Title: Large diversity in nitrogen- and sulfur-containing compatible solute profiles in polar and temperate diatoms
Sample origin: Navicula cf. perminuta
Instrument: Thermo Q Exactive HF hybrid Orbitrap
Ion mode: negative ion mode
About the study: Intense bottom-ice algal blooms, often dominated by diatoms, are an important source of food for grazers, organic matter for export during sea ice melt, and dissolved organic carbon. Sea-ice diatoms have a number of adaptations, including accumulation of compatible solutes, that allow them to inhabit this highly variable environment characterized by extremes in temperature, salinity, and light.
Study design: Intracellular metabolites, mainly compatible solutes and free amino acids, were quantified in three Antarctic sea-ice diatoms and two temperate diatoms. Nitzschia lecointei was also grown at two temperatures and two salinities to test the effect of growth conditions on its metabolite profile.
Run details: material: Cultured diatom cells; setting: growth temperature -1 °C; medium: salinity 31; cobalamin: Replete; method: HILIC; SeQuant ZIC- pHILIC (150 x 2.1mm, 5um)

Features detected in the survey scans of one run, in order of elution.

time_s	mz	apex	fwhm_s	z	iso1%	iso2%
279	60.957	3.5e5	9	-	-	-
281	80.011	1.4e5	19	-	-	-
282	60.967	3.3e5	6	-	-	-
282	115.039	1.3e5	8	-	-	-
282	180.094	5.4e5	31	-	-	-
284	157.051	1.4e5	7	-	-	-
284	239.140	1.2e5	15	-	-	-
284	133.051	9.0e4	6	-	-	-
286	61.010	2.2e5	36	-	-	-
286	142.050	1.3e5	16	-	-	-
287	147.067	1.8e5	8	-	-	-
287	65.997	1.4e5	11	-	-	-
287	72.992	1.3e5	18	-	-	-
287	265.149	1.0e5	10	-	-	-
287	169.098	8.1e4	5	-	-	-
288	214.080	2.4e5	27	-	-	-
288	227.501	2.1e5	37	-	-	-
288	141.001	1.9e5	41	-	-	-
288	164.035	1.8e5	51	-	-	-
288	61.010	1.7e5	6	-	-	-
288	101.023	7.4e4	6	-	-	-
289	180.090	2.4e5	37	-	-	-
289	150.066	2.0e5	12	-	-	-
289	227.506	1.9e5	6	-	-	-
290	154.087	1.6e5	22	-	-	-
290	115.003	8.9e4	6	-	-	-
291	112.998	1.7e5	17	-	-	-
292	272.884	1.6e5	36	-	-	-
293	107.024	1.5e5	15	-	-	-
294	284.268	4.4e5	228	-	-	-
294	209.095	1.0e5	11	-	-	-
295	74.990	1.5e5	10	-	-	-
295	109.941	9.9e4	10	-	-	-
296	77.968	1.2e5	9	-	-	-
297	60.967	3.6e5	8	-	-	-
297	214.081	2.5e5	28	-	-	-
297	61.017	1.8e5	6	-	-	-
298	60.957	2.9e5	13	-	-	-
299	92.024	6.1e5	4	-	-	-
299	120.056	5.0e5	4	-	-	-
299	123.055	4.7e5	4	-	-	-
299	81.045	4.6e5	7	-	-	-
299	133.051	4.5e5	4	-	-	-
299	130.040	4.5e5	6	-	-	-
299	121.051	4.2e5	8	-	-	-
299	150.067	3.9e5	3	-	-	-
299	111.055	3.7e5	6	-	-	-
299	105.045	3.2e5	3	-	-	-
299	148.051	3.2e5	3	-	-	-
299	138.066	2.8e5	6	-	-	-
299	186.078	2.8e5	6	-	-	-
299	118.040	2.7e5	9	-	-	-
299	147.067	2.7e5	6	-	-	-
299	171.067	2.6e5	11	-	-	-
299	95.024	2.3e5	10	-	-	-
299	157.051	2.3e5	6	-	-	-
299	96.008	1.8e5	5	-	-	-
300	115.039	1.3e5	27	-	-	-
301	61.017	3.6e5	25	-	-	-
301	235.954	1.3e5	17	-	-	-
301	123.901	1.0e5	19	-	-	-
302	325.185	2.5e5	53	-	-	-
302	88.003	1.2e5	8	-	-	-
303	95.983	1.6e5	19	-	-	-
303	64.000	1.3e5	10	-	-	-
305	61.027	3.2e5	12	-	-	-
305	60.978	2.4e5	8	-	-	-
306	61.036	3.3e5	19	-	-	-
306	154.087	1.5e5	53	-	-	-
307	89.023	4.1e5	58	-	-	-
307	61.017	2.7e5	19	-	-	-
308	148.952	1.2e5	22	-	-	-
309	60.982	5.2e5	7	-	-	-
309	117.928	3.7e5	76	-	-	-
309	239.140	1.7e5	9	-	-	-
309	146.965	9.2e4	12	-	-	-
311	60.973	1.4e5	18	-	-	-
312	261.097	4.0e5	28	-	-	-
312	60.967	2.2e5	13	-	-	-
312	195.905	1.8e5	73	-	-	-
312	217.108	8.5e4	6	-	-	-
313	68.013	4.1e5	10	-	-	-
314	297.153	1.4e5	56	-	-	-
315	82.029	3.7e5	11	-	-	-
315	61.027	2.6e5	15	-	-	-
315	111.019	1.4e5	10	-	-	-
315	101.060	1.0e5	15	-	-	-
316	65.997	3.8e5	7	-	-	-
316	150.066	2.8e5	8	-	-	-
316	111.055	2.3e5	12	-	-	-
316	110.035	1.9e5	11	-	-	-
316	173.082	1.6e5	6	-	-	-
316	74.024	1.6e5	7	-	-	-
316	283.638	9.1e4	19	-	-	-
318	138.066	1.9e5	7	-	-	-
318	265.148	1.3e5	8	-	-	-
320	115.003	1.2e5	10	-	-	-
320	61.115	6.3e5	39	-	-	-
320	60.869	6.2e5	7	-	-	-
320	194.940	1.8e5	73	-	-	-
320	77.968	1.3e5	43	-	-	-
321	141.001	1.5e5	77	-	-	-
321	277.145	8.8e4	8	-	-	-
322	60.957	3.0e5	48	-	-	-
322	109.941	1.4e5	17	-	-	-
323	145.051	4.7e5	16	-	-	-
323	121.051	4.2e5	4	-	-	-
323	163.062	3.5e5	8	-	-	-
323	148.051	3.4e5	6	-	-	-
323	118.040	3.4e5	7	-	-	-
323	159.067	2.8e5	13	-	-	-
323	96.984	1.7e5	48	-	-	-
324	61.027	2.9e5	12	-	-	-
324	112.998	1.5e5	17	-	-	-
324	72.992	1.1e5	12	-	-	-
325	115.039	1.3e5	22	-	-	-
328	227.503	1.9e5	17	-	-	-
329	61.017	2.9e5	20	-	-	-
330	135.050	1.1e5	14	-	-	-
330	217.108	1.1e5	11	-	-	-
331	96.008	1.6e5	81	-	-	-
331	138.066	1.4e5	17	-	-	-
331	293.177	1.2e5	10	-	-	-
333	65.013	5.3e5	8	-	-	-
333	107.043	3.5e5	11	-	-	-
333	81.045	3.5e5	9	-	-	-
333	136.051	3.2e5	8	-	-	-
333	61.027	3.2e5	11	-	-	-
333	133.051	2.5e5	6	-	-	-
333	150.066	2.5e5	9	-	-	-
333	124.051	2.4e5	6	-	-	-
333	186.078	1.8e5	12	-	-	-
333	107.024	1.8e5	6	-	-	-
333	159.067	1.7e5	9	-	-	-
333	95.024	1.7e5	18	-	-	-
333	114.019	1.4e5	7	-	-	-
334	60.869	4.8e5	25	-	-	-
334	154.947	3.4e5	64	-	-	-
336	60.947	3.5e5	11	-	-	-
336	157.051	2.1e5	8	-	-	-
336	171.067	1.7e5	11	-	-	-
337	148.952	1.4e5	19	-	-	-
338	61.009	1.3e5	7	-	-	-
338	235.954	1.1e5	18	-	-	-
339	214.080	2.0e5	34	-	-	-
341	99.925	1.5e5	58	-	-	-
341	239.140	1.3e5	44	-	-	-
341	88.039	1.2e5	8	-	-	-
342	61.005	2.3e5	24	-	-	-
342	71.013	1.7e5	9	-	-	-
342	277.145	1.0e5	17	-	-	-
344	80.011	1.4e5	5	-	-	-
344	91.039	1.4e5	18	-	-	-
345	227.498	2.0e5	30	-	-	-
347	336.328	7.7e4	10	-	-	-
349	91.021	1.6e5	104	-	-	-
349	123.901	1.2e5	25	-	-	-
350	61.001	5.8e5	8	-	-	-
350	265.148	1.4e5	34	-	-	-
350	115.039	8.4e4	6	-	-	-
351	105.045	4.0e5	6	-	-	-
351	118.040	3.8e5	6	-	-	-
351	88.987	1.1e5	9	-	-	-
352	61.005	2.8e5	7	-	-	-
352	65.997	2.1e5	6	-	-	-
352	297.153	1.7e5	20	-	-	-
352	121.028	1.7e5	37	-	-	-
352	227.202	1.6e5	17	-	-	-
352	227.500	1.4e5	21	-	-	-
352	88.003	1.3e5	29	-	-	-
352	96.984	1.2e5	15	-	-	-
352	87.008	1.0e5	27	-	-	-
353	92.024	6.1e5	4	-	-	-
353	82.040	6.0e5	5	-	-	-
353	82.029	4.4e5	5	-	-	-
353	111.055	4.4e5	5	-	-	-
353	123.055	4.3e5	7	-	-	-
353	120.056	4.3e5	5	-	-	-
353	150.066	4.2e5	6	-	-	-
353	68.013	4.1e5	15	-	-	-
353	134.035	3.1e5	6	-	-	-
353	110.035	2.7e5	13	-	-	-
353	131.035	2.6e5	10	-	-	-
353	107.024	2.1e5	16	-	-	-
353	159.067	2.1e5	6	-	-	-
353	147.067	1.8e5	12	-	-	-
354	309.113	4.8e5	28	-	-	-
354	99.925	1.2e5	17	-	-	-
354	214.080	2.0e5	36	-	-	-
357	111.019	2.0e5	25	-	-	-
357	117.018	1.1e5	20	-	-	-
358	188.093	9.9e4	13	-	-	-
359	60.957	2.8e5	14	-	-	-
359	61.010	1.7e5	33	-	-	-
359	73.028	1.3e5	32	-	-	-
361	165.074	2.0e5	13	-	-	-
361	217.108	1.8e5	18	-	-	-
362	82.040	5.7e5	10	-	-	-
362	121.051	2.7e5	9	-	-	-
362	171.067	2.5e5	6	-	-	-
362	136.051	2.4e5	11	-	-	-
362	124.051	1.6e5	9	-	-	-
362	99.019	1.1e5	8	-	-	-
362	95.024	1.1e5	8	-	-	-
364	339.905	3.7e5	120	-	-	-
364	115.003	7.8e4	4	-	-	-
365	237.125	5.4e5	142	-	-	-
365	80.011	1.1e5	5	-	-	-
366	88.039	1.3e5	21	-	-	-
367	60.869	5.4e5	22	-	-	-
367	110.060	8.8e4	15	-	-	-
368	124.990	6.4e5	38	-	-	-
368	323.173	1.6e5	82	-	-	-
368	229.098	1.5e5	13	-	-	-
370	87.044	2.0e5	193	-	-	-
370	177.066	1.3e5	11	-	-	-
370	269.091	1.3e5	25	-	-	-
370	100.933	1.2e5	21	-	-	-
370	129.091	8.1e4	12	-	-	-
371	60.957	2.8e5	17	-	-	-
371	293.177	1.3e5	55	-	-	-
371	78.966	1.2e5	24	-	-	-
372	60.980	2.0e5	24	-	-	-
372	128.993	1.1e5	13	-	-	-
372	95.975	1.0e5	20	-	-	-
373	82.029	3.2e5	8	-	-	-
373	61.027	2.7e5	20	-	-	-
373	77.968	1.3e5	36	-	-	-
373	169.098	1.6e5	36	-	-	-
373	283.638	1.0e5	20	-	-	-
373	115.003	8.7e4	14	-	-	-
375	120.056	2.4e5	11	-	-	-
375	121.051	2.4e5	6	-	-	-
375	130.040	2.3e5	25	-	-	-
375	123.901	1.3e5	25	-	-	-
375	175.062	1.1e5	17	-	-	-
375	125.035	9.9e4	7	-	-	-
375	161.045	7.8e4	4	-	-	-
376	92.024	4.7e5	5	-	-	-
376	145.051	3.6e5	18	-	-	-
376	68.013	3.4e5	8	-	-	-
376	133.051	2.6e5	30	-	-	-
376	95.024	2.3e5	5	-	-	-
376	157.051	2.0e5	13	-	-	-
376	138.066	1.8e5	7	-	-	-
376	134.071	1.4e5	8	-	-	-
376	99.019	1.3e5	5	-	-	-
376	114.019	1.2e5	24	-	-	-
376	277.145	1.1e5	23	-	-	-
377	100.985	1.8e5	104	-	-	-
377	95.983	1.2e5	35	-	-	-
378	61.004	2.5e5	18	-	-	-
378	152.986	2.1e5	30	-	-	-
378	101.060	1.7e5	54	-	-	-
378	227.497	1.6e5	18	-	-	-
378	73.028	1.2e5	25	-	-	-
378	239.140	1.1e5	10	-	-	-
378	99.925	1.1e5	14	-	-	-
378	80.011	1.1e5	15	-	-	-
378	112.039	6.5e4	6	-	-	-
380	117.018	7.0e4	9	-	-	-
382	95.979	6.5e5	182	-	-	-
382	65.013	6.4e5	7	-	-	-
382	99.019	1.9e5	7	-	-	-
382	164.035	1.5e5	26	-	-	-
382	124.051	1.2e5	18	-	-	-
383	61.027	2.9e5	18	-	-	-
384	171.012	3.7e5	141	-	-	-
385	60.869	4.3e5	4	-	-	-
385	111.019	9.3e4	7	-	-	-
387	71.013	1.2e5	6	-	-	-
388	142.050	2.1e5	43	-	-	-
388	72.992	1.2e5	8	-	-	-
389	60.967	3.7e5	8	-	-	-
390	60.869	4.4e5	4	-	-	-
390	96.976	4.4e5	96	-	-	-
390	61.010	2.1e5	9	-	-	-
390	171.138	2.1e5	74	-	-	-
390	60.975	1.7e5	17	-	-	-
390	157.051	1.4e5	9	-	-	-
391	61.115	5.3e5	29	-	-	-
392	105.045	3.3e5	6	-	-	-
392	171.067	2.3e5	7	-	-	-
392	123.901	2.0e5	6	-	-	-
392	131.035	1.7e5	9	-	-	-
392	101.023	1.6e5	34	-	-	-
393	137.940	5.1e5	141	-	-	-
393	161.064	4.1e5	29	-	-	-
393	82.029	3.5e5	5	-	-	-
393	68.013	3.1e5	6	-	-	-
393	60.979	1.9e5	25	-	-	-
393	138.066	1.7e5	9	-	-	-
393	154.087	1.6e5	65	-	-	-
393	107.024	1.4e5	34	-	-	-
393	110.035	1.4e5	25	-	-	-
393	96.056	1.1e5	9	-	-	-
393	99.925	9.3e4	8	-	-	-
394	118.050	4.6e5	32	-	-	-
394	214.081	2.6e5	17	-	-	-
394	283.637	8.9e4	20	-	-	-
395	80.011	1.0e5	6	-	-	-
396	194.905	4.8e5	12	-	-	-
396	150.016	1.7e5	31	-	-	-
396	102.055	1.5e5	34	-	-	-
396	109.941	1.5e5	103	-	-	-
396	302.001	1.4e5	6	-	-	-
396	88.039	8.2e4	10	-	-	-
398	164.035	1.4e5	12	-	-	-
398	72.992	1.2e5	7	-	-	-
399	65.013	1.7e5	7	-	-	-
400	116.071	1.4e5	25	-	-	-
402	115.039	1.0e5	8	-	-	-
403	132.056	6.6e5	5	-	-	-
403	91.029	6.2e5	5	-	-	-
403	105.045	3.6e5	4	-	-	-
404	254.882	3.6e5	11	-	-	-
404	227.202	1.1e5	8	-	-	-
407	61.005	2.3e5	16	-	-	-
409	114.019	1.7e5	27	-	-	-
409	95.024	1.1e5	14	-	-	-
409	218.896	1.5e5	9	-	-	-
410	60.957	3.0e5	27	-	-	-
410	206.163	1.5e5	14	-	-	-
410	100.984	1.4e5	10	-	-	-
411	114.935	5.6e5	4	-	-	-
411	61.998	2.2e5	6	-	-	-
411	60.974	1.8e5	19	-	-	-
411	171.847	1.3e5	13	-	-	-
411	60.979	1.3e5	5	-	-	-
411	72.992	1.2e5	11	-	-	-
412	459.866	2.3e5	33	-	-	-
412	330.885	1.8e5	39	-	-	-
412	73.028	1.6e5	10	-	-	-
412	115.075	1.5e5	4	-	-	-
412	77.968	1.1e5	15	-	-	-
413	60.869	4.4e5	10	-	-	-
413	457.868	2.7e5	35	-	-	-
414	105.045	5.5e5	6	-	-	-
414	120.056	4.6e5	7	-	-	-
414	171.067	3.9e5	11	-	-	-
414	157.051	3.5e5	11	-	-	-
414	92.024	3.0e5	19	-	-	-
414	150.066	2.2e5	20	-	-	-
414	147.067	2.1e5	11	-	-	-
414	227.493	2.1e5	24	-	-	-
415	455.870	2.3e5	17	-	-	-
415	214.080	2.3e5	14	-	-	-
415	332.883	2.2e5	20	-	-	-
415	110.035	1.5e5	27	-	-	-
416	114.935	6.4e5	5	-	-	-
416	181.842	4.1e5	51	-	-	-
416	61.017	3.9e5	10	-	-	-
416	60.967	3.4e5	6	-	-	-
416	61.027	3.0e5	7	-	-	-
416	61.010	1.7e5	35	-	-	-
418	176.849	1.9e5	55	-	-	-
418	220.767	1.8e5	43	-	-	-
418	148.952	1.6e5	73	-	-	-
419	61.004	2.8e5	12	-	-	-
419	167.851	2.5e5	21	-	-	-
420	114.935	5.6e5	11	-	-	-
420	227.495	2.3e5	7	-	-	-
421	124.990	1.4e5	6	-	-	-
422	134.035	3.7e5	16	-	-	-
422	121.051	3.4e5	6	-	-	-
422	224.763	3.0e5	53	-	-	-
422	163.062	2.9e5	17	-	-	-
422	107.024	2.4e5	12	-	-	-
422	60.978	2.1e5	15	-	-	-
422	92.049	2.0e5	20	-	-	-
423	65.013	2.9e5	14	-	-	-
423	302.683	1.1e5	8	-	-	-
424	203.903	2.3e5	35	-	-	-
424	115.075	1.7e5	24	-	-	-
426	214.080	1.8e5	20	-	-	-
427	61.115	6.1e5	34	-	-	-
427	222.765	3.7e5	53	-	-	-
427	207.899	2.5e5	43	-	-	-
427	84.008	1.7e5	9	-	-	-
428	179.844	4.3e5	55	-	-	-
429	61.027	3.5e5	41	-	-	-
429	473.862	2.4e5	40	-	-	-
429	306.678	2.1e5	27	-	-	-
429	227.491	1.7e5	8	-	-	-
429	390.822	1.5e5	34	-	-	-
429	154.087	1.5e5	12	-	-	-
430	471.864	1.5e5	42	-	-	-
430	346.880	1.5e5	19	-	-	-
430	90.970	1.1e5	16	-	-	-
431	61.017	4.1e5	9	-	-	-
431	158.844	3.8e5	43	-	-	-
431	162.840	3.8e5	38	-	-	-
431	130.040	2.8e5	7	-	-	-
431	157.051	2.2e5	11	-	-	-
431	227.202	1.2e5	16	-	-	-
431	159.067	1.2e5	7	-	-	-
432	141.001	1.8e5	63	-	-	-
432	61.010	1.7e5	8	-	-	-
432	114.019	1.6e5	17	-	-	-
432	148.952	1.0e5	9	-	-	-
